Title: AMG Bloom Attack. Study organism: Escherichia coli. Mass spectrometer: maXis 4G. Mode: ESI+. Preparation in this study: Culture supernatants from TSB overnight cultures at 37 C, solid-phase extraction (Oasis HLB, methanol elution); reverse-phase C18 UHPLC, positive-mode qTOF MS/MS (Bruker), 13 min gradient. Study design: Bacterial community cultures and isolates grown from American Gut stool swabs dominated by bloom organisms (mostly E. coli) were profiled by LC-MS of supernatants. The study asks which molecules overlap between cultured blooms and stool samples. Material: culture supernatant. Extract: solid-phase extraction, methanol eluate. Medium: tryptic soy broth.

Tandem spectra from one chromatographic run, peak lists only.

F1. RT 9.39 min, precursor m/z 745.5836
224.985 [43]
239.005 [44]
240.982 [100]
242.999 [30]
255.000 [74]
256.980 [35]
257.013 [35]
677.485 [45]
678.487 [32]
745.583 [47]

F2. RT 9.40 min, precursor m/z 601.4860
179.002 [9]
194.994 [12]
196.976 [7]
197.012 [21]
198.992 [9]
213.007 [16]
214.985 [13]
229.001 [24]
281.111 [7]
601.487 [100]

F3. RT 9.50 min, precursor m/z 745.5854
224.991 [28]
239.001 [25]
240.984 [100]
241.985 [26]
255.000 [63]
256.977 [46]
663.466 [27]
677.487 [60]
678.485 [25]
745.587 [50]

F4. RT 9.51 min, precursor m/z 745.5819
240.984 [100]
255.000 [100]
256.973 [38]
257.015 [40]
274.988 [38]
495.265 [28]
663.454 [52]
664.466 [29]
677.487 [35]
745.580 [38]

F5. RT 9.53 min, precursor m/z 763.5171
101.070 [100]
102.074 [7]
194.995 [12]
196.975 [7]
197.011 [19]
198.995 [8]
210.993 [11]
213.007 [15]
229.000 [14]
433.299 [7]

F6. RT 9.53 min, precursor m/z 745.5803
83.060 [25]
240.985 [74]
254.997 [31]
256.977 [38]
439.201 [45]
495.267 [87]
496.264 [27]
551.327 [26]
663.454 [100]
664.460 [35]

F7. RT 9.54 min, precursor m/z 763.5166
101.070 [100]
178.999 [11]
194.995 [18]
197.012 [28]
198.992 [20]
210.996 [9]
213.005 [27]
214.985 [16]
229.002 [17]
601.491 [13]

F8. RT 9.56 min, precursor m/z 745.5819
224.991 [52]
240.982 [100]
241.983 [44]
254.964 [39]
254.996 [84]
256.984 [45]
274.990 [51]
495.274 [40]
663.452 [47]
677.489 [59]

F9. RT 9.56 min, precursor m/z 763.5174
101.069 [66]
164.985 [27]
194.996 [64]
196.973 [37]
197.014 [55]
198.993 [66]
213.008 [90]
214.989 [33]
229.002 [100]
601.487 [40]

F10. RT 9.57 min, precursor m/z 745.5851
224.986 [29]
240.984 [100]
241.982 [24]
242.999 [19]
255.001 [60]
256.985 [22]
257.014 [22]
270.996 [25]
677.489 [26]
745.576 [43]

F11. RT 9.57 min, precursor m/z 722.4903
251.025 [17]
327.075 [38]
383.148 [24]
439.209 [30]
495.264 [61]
496.270 [46]
607.381 [31]
663.455 [100]
664.468 [42]
685.453 [20]

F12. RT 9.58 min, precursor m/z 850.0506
164.959 [5]
245.935 [18]
246.930 [4]
263.950 [4]
359.951 [8]
451.958 [6]
543.947 [5]
675.983 [6]
808.001 [100]
808.992 [17]

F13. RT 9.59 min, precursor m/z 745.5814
224.988 [31]
240.984 [100]
241.983 [44]
254.999 [79]
255.994 [27]
256.982 [68]
274.988 [33]
677.483 [44]
678.482 [26]
745.580 [39]

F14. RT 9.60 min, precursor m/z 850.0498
151.024 [7]
245.942 [11]
268.924 [6]
563.968 [7]
595.366 [6]
675.990 [6]
807.919 [7]
808.000 [100]
809.003 [27]
850.044 [6]

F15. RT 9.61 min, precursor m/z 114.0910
96.077 [3]
114.090 [100]

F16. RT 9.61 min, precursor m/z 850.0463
236.965 [8]
243.943 [6]
245.936 [13]
247.930 [7]
248.918 [11]
543.954 [6]
675.980 [10]
807.996 [100]
808.075 [7]
808.999 [15]

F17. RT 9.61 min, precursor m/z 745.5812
224.989 [27]
238.969 [20]
240.984 [100]
241.983 [23]
242.981 [24]
255.002 [43]
257.007 [23]
677.490 [35]
679.485 [21]
745.582 [64]

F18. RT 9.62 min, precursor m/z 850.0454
155.980 [5]
212.912 [5]
245.937 [10]
543.953 [4]
675.993 [6]
676.986 [6]
693.984 [4]
808.001 [100]
809.003 [23]
850.045 [14]

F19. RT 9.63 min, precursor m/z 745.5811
240.983 [100]
242.995 [26]
254.967 [21]
255.001 [80]
256.984 [26]
325.077 [19]
495.274 [20]
677.492 [18]
678.481 [19]
745.583 [54]

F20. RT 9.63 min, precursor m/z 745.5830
224.990 [46]
240.984 [100]
241.982 [30]
242.998 [33]
254.997 [55]
256.978 [57]
270.993 [62]
663.467 [37]
678.482 [32]
745.578 [59]

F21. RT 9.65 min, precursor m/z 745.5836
238.970 [25]
239.004 [37]
240.985 [95]
242.983 [32]
254.998 [100]
256.000 [24]
257.005 [30]
663.466 [35]
677.487 [30]
745.582 [61]

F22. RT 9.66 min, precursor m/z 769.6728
179.002 [9]
180.980 [8]
194.995 [14]
197.012 [15]
198.992 [11]
210.991 [7]
213.006 [18]
214.988 [10]
229.001 [17]
769.675 [100]

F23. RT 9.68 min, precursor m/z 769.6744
179.000 [10]
194.996 [21]
197.014 [19]
198.991 [13]
210.993 [12]
213.006 [26]
214.987 [18]
229.001 [23]
247.011 [10]
769.672 [100]

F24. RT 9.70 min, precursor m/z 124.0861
83.058 [2]
97.052 [1]
124.087 [100]

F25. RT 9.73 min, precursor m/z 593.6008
89.058 [3]
309.328 [22]
310.311 [100]
311.314 [21]
312.316 [3]
327.335 [44]
328.344 [7]
575.605 [3]
590.408 [5]
593.601 [67]

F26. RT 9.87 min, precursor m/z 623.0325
212.912 [41]
243.946 [59]
245.935 [100]
246.921 [55]
287.951 [53]
289.949 [42]
331.955 [46]
393.966 [63]
413.981 [52]
477.983 [53]

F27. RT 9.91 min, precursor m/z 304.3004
91.054 [14]
92.057 [4]
137.007 [4]
260.111 [7]
283.030 [4]
302.253 [4]
302.301 [14]
304.302 [100]

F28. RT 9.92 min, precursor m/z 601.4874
164.988 [7]
180.981 [6]
194.995 [14]
197.007 [9]
198.991 [6]
213.006 [15]
214.986 [11]
229.000 [15]
247.012 [12]
601.485 [100]

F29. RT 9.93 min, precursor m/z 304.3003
91.053 [42]
121.030 [8]
171.009 [4]
189.126 [9]
301.174 [5]
302.271 [7]
302.310 [5]
304.302 [100]

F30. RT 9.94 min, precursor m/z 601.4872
179.002 [15]
180.980 [12]
197.012 [18]
198.993 [23]
210.995 [12]
213.007 [27]
214.986 [17]
217.004 [11]
229.003 [43]
601.490 [100]

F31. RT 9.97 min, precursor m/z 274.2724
88.064 [15]
106.082 [7]
148.082 [8]
149.069 [10]
173.107 [7]
188.122 [9]
205.174 [11]
215.125 [7]
256.264 [7]
274.272 [100]

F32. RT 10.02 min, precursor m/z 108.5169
80.933 [6]
87.000 [13]
88.002 [13]
88.996 [6]
96.007 [20]
97.008 [100]
98.003 [6]
106.014 [64]
106.035 [7]
107.011 [9]

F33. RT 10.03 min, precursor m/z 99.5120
74.938 [3]
78.997 [4]
79.015 [1]
87.003 [4]
88.003 [39]
89.001 [7]
96.008 [2]
97.009 [100]
97.106 [1]
98.007 [7]

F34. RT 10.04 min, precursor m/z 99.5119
74.937 [2]
78.999 [3]
83.995 [2]
87.003 [9]
88.004 [42]
89.001 [7]
90.947 [1]
96.009 [14]
97.009 [100]
98.007 [17]

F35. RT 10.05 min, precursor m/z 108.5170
77.999 [8]
86.006 [24]
87.003 [100]
95.011 [9]
95.032 [4]
96.009 [95]
97.009 [29]
98.012 [13]
105.015 [9]
106.015 [10]

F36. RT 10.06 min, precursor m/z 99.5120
74.937 [3]
77.999 [3]
78.998 [3]
87.004 [30]
88.004 [24]
89.003 [4]
90.947 [3]
96.009 [38]
97.009 [100]
98.006 [18]

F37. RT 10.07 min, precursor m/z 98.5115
78.000 [12]
78.998 [2]
86.006 [6]
87.003 [71]
88.005 [8]
88.025 [3]
90.948 [2]
95.010 [4]
96.008 [100]
97.010 [32]

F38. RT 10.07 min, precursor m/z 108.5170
77.999 [12]
86.006 [19]
87.004 [100]
87.072 [3]
95.010 [18]
96.009 [94]
98.012 [5]
99.013 [4]
104.019 [3]
105.013 [17]

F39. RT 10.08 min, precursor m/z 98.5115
77.998 [7]
86.006 [6]
87.004 [100]
87.105 [1]
88.005 [5]
88.023 [7]
90.946 [4]
95.010 [9]
96.009 [91]
97.009 [12]

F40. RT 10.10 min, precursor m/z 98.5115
77.998 [6]
79.019 [1]
86.006 [5]
87.003 [100]
88.003 [2]
88.023 [2]
90.947 [3]
95.011 [6]
96.009 [100]
97.008 [8]

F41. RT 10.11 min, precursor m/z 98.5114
77.998 [4]
82.996 [2]
86.005 [4]
87.004 [100]
88.005 [1]
88.022 [2]
90.947 [4]
95.010 [4]
96.009 [99]
97.009 [6]

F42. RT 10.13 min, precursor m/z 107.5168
84.015 [6]
86.005 [100]
86.067 [8]
87.003 [22]
88.931 [15]
93.019 [20]
95.011 [39]
96.008 [43]
97.007 [10]
105.016 [13]

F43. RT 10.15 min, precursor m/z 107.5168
77.001 [17]
84.009 [9]
86.006 [87]
87.003 [31]
88.937 [9]
93.020 [61]
95.010 [100]
96.007 [17]
100.995 [9]
105.012 [9]

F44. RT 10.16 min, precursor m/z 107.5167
75.007 [13]
83.017 [12]
84.013 [22]
86.007 [72]
87.004 [24]
93.020 [84]
95.010 [100]
96.004 [15]
97.951 [19]
104.016 [14]

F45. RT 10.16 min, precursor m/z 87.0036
76.999 [14]
84.009 [14]
87.006 [100]

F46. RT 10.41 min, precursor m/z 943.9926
152.078 [13]
450.660 [10]
456.435 [10]
484.286 [12]
485.777 [10]
693.649 [11]
735.217 [12]
739.730 [13]
760.038 [11]
943.992 [100]

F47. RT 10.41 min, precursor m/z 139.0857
88.951 [13]
109.076 [26]
110.043 [15]
110.081 [12]
116.965 [15]
120.011 [13]
120.958 [12]
121.077 [50]
131.971 [13]
139.084 [100]

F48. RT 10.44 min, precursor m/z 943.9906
368.759 [10]
488.817 [12]
537.669 [11]
596.459 [10]
629.638 [10]
720.782 [9]
734.616 [10]
738.335 [10]
780.220 [11]
943.989 [100]

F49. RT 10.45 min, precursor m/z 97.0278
84.017 [28]
86.004 [61]
87.003 [100]
95.011 [50]

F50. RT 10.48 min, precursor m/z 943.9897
234.833 [8]
266.918 [8]
343.824 [8]
406.025 [7]
549.726 [8]
576.861 [7]
662.381 [9]
708.411 [9]
837.246 [12]
943.994 [100]

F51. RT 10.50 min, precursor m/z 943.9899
422.900 [8]
591.560 [8]
631.386 [12]
634.660 [8]
662.275 [9]
677.571 [9]
749.394 [8]
797.065 [9]
892.787 [10]
943.988 [100]

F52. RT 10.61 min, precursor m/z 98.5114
86.007 [12]
87.003 [100]
95.013 [4]
96.008 [69]
96.090 [6]

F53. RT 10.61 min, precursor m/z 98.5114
86.006 [9]
87.004 [64]
87.096 [4]
87.941 [3]
88.023 [5]
88.954 [2]
90.948 [9]
95.010 [13]
96.008 [100]

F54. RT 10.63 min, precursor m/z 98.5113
77.022 [6]
77.997 [6]
86.001 [4]
87.004 [97]
88.022 [16]
88.957 [4]
90.047 [6]
95.007 [4]
96.009 [100]
97.010 [11]

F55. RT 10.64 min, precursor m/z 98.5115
77.995 [5]
87.003 [82]
87.099 [4]
88.022 [10]
91.120 [5]
95.011 [13]
96.009 [100]

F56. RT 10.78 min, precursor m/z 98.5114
77.997 [7]
82.072 [9]
87.003 [100]
90.946 [7]
95.010 [12]
96.010 [69]

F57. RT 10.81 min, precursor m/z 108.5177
86.014 [22]
87.004 [99]
88.023 [14]
90.945 [10]
95.015 [33]
96.007 [100]
96.129 [8]
102.936 [9]
105.014 [18]

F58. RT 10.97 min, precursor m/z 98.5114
77.998 [19]
87.004 [100]
88.951 [7]
94.991 [9]
96.009 [65]

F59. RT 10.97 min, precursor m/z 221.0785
98.977 [12]
127.914 [15]
132.873 [10]
165.050 [12]
179.998 [13]
180.935 [11]
185.085 [14]
200.130 [11]
214.992 [13]
221.080 [100]

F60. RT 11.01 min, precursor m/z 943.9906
170.943 [7]
176.964 [8]
249.012 [9]
348.989 [10]
477.868 [12]
513.781 [10]
622.022 [8]
632.470 [8]
695.353 [9]
943.983 [100]

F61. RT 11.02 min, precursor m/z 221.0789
103.038 [9]
105.954 [7]
134.973 [6]
149.025 [6]
157.968 [8]
163.064 [9]
173.983 [9]
196.925 [11]
214.931 [5]
221.080 [100]

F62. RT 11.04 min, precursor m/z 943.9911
298.871 [7]
372.328 [10]
385.874 [7]
401.868 [7]
493.918 [7]
605.004 [9]
644.755 [8]
687.739 [12]
780.680 [7]
943.986 [100]

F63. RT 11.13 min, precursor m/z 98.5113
77.001 [6]
77.997 [3]
80.976 [5]
86.005 [12]
87.004 [99]
90.949 [4]
96.009 [100]

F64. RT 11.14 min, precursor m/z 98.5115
87.004 [56]
88.005 [6]
88.954 [8]
90.951 [8]
96.008 [100]

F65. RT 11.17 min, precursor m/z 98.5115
81.998 [7]
84.024 [5]
86.004 [27]
87.004 [100]
88.002 [11]
88.024 [20]
89.941 [6]
90.947 [12]
96.010 [96]
97.008 [7]

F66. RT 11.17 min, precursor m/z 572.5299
110.071 [25]
149.011 [38]
178.133 [51]
183.152 [33]
197.022 [25]
247.928 [32]
251.149 [72]
526.509 [100]
527.007 [27]
542.272 [27]

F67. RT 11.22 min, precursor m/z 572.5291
133.985 [14]
149.018 [11]
167.026 [19]
229.157 [31]
229.923 [18]
247.932 [12]
438.422 [12]
526.503 [100]
527.006 [20]
528.231 [13]

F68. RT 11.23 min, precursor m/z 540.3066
139.088 [16]
200.145 [15]
215.139 [100]
379.693 [17]
398.421 [15]
451.494 [34]
456.370 [14]
498.486 [42]
498.988 [16]
507.497 [23]

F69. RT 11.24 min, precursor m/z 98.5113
77.999 [12]
87.002 [100]
95.004 [11]
96.009 [91]

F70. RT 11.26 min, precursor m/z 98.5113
77.992 [4]
86.002 [7]
87.003 [75]
90.947 [4]
95.013 [12]
96.009 [100]

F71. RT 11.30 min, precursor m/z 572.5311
86.090 [14]
131.005 [19]
315.103 [13]
401.938 [12]
443.258 [12]
474.749 [22]
475.221 [16]
526.509 [100]
527.002 [20]
535.513 [13]

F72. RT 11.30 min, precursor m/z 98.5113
87.005 [64]
90.946 [12]
95.011 [18]
96.009 [100]

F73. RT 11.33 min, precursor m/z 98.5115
81.938 [7]
87.002 [61]
96.009 [100]
96.999 [11]

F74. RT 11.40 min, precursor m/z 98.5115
77.998 [8]
87.003 [62]
90.947 [16]
95.000 [6]
96.008 [100]

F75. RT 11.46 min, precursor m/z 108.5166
86.004 [16]
87.003 [100]
90.908 [4]
93.059 [7]
94.007 [7]
95.008 [7]
96.009 [55]
99.944 [5]
105.014 [20]

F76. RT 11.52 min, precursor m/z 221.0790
119.082 [12]
130.999 [13]
143.005 [12]
161.107 [8]
168.021 [9]
181.086 [9]
203.008 [10]
214.919 [8]
217.058 [10]
221.077 [100]

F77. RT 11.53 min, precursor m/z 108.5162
86.006 [22]
87.004 [74]
88.004 [12]
95.006 [10]
96.010 [100]
99.012 [11]
99.946 [12]
105.015 [14]

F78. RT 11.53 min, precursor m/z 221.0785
88.907 [7]
97.990 [6]
126.056 [7]
170.063 [4]
171.041 [5]
179.104 [7]
198.144 [6]
200.014 [5]
209.011 [4]
221.077 [100]

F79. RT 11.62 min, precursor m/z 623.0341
185.952 [25]
212.915 [41]
243.940 [26]
245.938 [71]
246.927 [42]
247.934 [27]
287.950 [36]
393.968 [35]
540.007 [91]
623.031 [100]

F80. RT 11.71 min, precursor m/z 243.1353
86.101 [7]
98.060 [5]
125.064 [3]
166.977 [5]
181.092 [3]
217.137 [5]
220.960 [5]
225.158 [6]
226.162 [4]
243.135 [100]

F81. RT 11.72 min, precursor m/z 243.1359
99.042 [6]
139.074 [6]
164.058 [7]
172.089 [6]
172.114 [6]
187.080 [8]
197.173 [6]
198.183 [7]
225.161 [14]
243.136 [100]

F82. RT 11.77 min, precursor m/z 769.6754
179.004 [17]
194.995 [36]
197.014 [30]
198.992 [39]
210.990 [19]
213.006 [30]
214.008 [20]
214.990 [25]
229.002 [37]
769.673 [100]

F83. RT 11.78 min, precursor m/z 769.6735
179.003 [17]
180.979 [16]
194.994 [21]
197.013 [30]
198.992 [10]
210.991 [18]
213.007 [20]
214.988 [12]
229.000 [29]
769.674 [100]

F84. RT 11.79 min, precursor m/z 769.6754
179.000 [15]
194.997 [22]
197.010 [22]
198.992 [18]
213.007 [30]
214.985 [12]
229.002 [39]
230.002 [12]
232.997 [17]
769.672 [100]

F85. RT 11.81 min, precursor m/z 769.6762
179.001 [29]
180.980 [21]
194.997 [29]
197.011 [52]
198.994 [31]
210.990 [23]
213.005 [60]
214.986 [24]
229.002 [41]
769.677 [100]

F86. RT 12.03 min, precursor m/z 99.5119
76.933 [4]
79.002 [2]
88.004 [26]
89.999 [6]
93.956 [5]
96.008 [13]
97.009 [100]
97.081 [6]
98.006 [15]

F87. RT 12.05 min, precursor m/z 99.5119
88.003 [15]
92.946 [4]
96.010 [6]
97.009 [100]
98.006 [12]

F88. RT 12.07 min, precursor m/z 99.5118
87.005 [6]
88.004 [57]
96.009 [13]
97.010 [100]
98.006 [73]

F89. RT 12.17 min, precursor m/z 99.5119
78.990 [5]
79.016 [6]
83.048 [5]
87.004 [20]
88.004 [27]
88.022 [13]
89.003 [6]
96.010 [21]
97.010 [100]
98.007 [24]

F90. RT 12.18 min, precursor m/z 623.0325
228.904 [65]
246.920 [77]
247.935 [58]
287.948 [49]
289.945 [88]
393.969 [72]
413.981 [60]
475.990 [51]
540.011 [98]
623.029 [100]

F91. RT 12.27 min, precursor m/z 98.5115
78.998 [5]
86.006 [10]
87.003 [100]
88.005 [6]
88.021 [14]
88.063 [2]
89.949 [4]
90.955 [5]
95.012 [4]
96.010 [89]

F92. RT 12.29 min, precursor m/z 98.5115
78.001 [6]
86.006 [5]
87.003 [100]
88.003 [3]
88.023 [15]
95.013 [5]
96.009 [76]
97.007 [25]

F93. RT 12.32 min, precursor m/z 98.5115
83.086 [4]
84.946 [2]
87.003 [100]
87.107 [6]
88.004 [13]
88.023 [12]
90.944 [7]
93.009 [6]
95.011 [15]
96.007 [71]

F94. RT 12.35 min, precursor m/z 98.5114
77.997 [14]
82.995 [3]
86.007 [8]
87.004 [83]
88.022 [14]
95.015 [7]
96.008 [100]
97.010 [4]

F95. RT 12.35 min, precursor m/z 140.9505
106.941 [10]
108.957 [8]
110.059 [9]
112.023 [28]
112.961 [13]
117.990 [8]
130.042 [17]
131.971 [9]
140.952 [100]

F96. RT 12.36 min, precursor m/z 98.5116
77.993 [5]
79.018 [11]
86.006 [7]
87.004 [66]
87.086 [5]
88.022 [14]
90.949 [4]
95.009 [10]
96.009 [100]
97.009 [25]

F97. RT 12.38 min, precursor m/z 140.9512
99.937 [8]
99.946 [9]
105.013 [10]
108.956 [14]
112.027 [19]
113.962 [12]
115.028 [11]
121.077 [10]
134.063 [11]
140.953 [100]

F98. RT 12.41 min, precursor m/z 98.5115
79.017 [3]
86.006 [10]
87.003 [100]
87.098 [5]
88.016 [9]
88.113 [7]
90.944 [6]
95.010 [6]
96.009 [77]
97.010 [12]

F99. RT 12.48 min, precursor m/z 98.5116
77.998 [5]
86.901 [2]
87.003 [100]
88.021 [6]
90.946 [3]
95.009 [6]
95.965 [3]
96.009 [85]
97.005 [3]

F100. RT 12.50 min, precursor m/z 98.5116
77.998 [12]
79.020 [4]
84.002 [4]
86.004 [6]
87.003 [69]
88.023 [13]
90.949 [7]
95.028 [5]
96.009 [100]
97.007 [5]
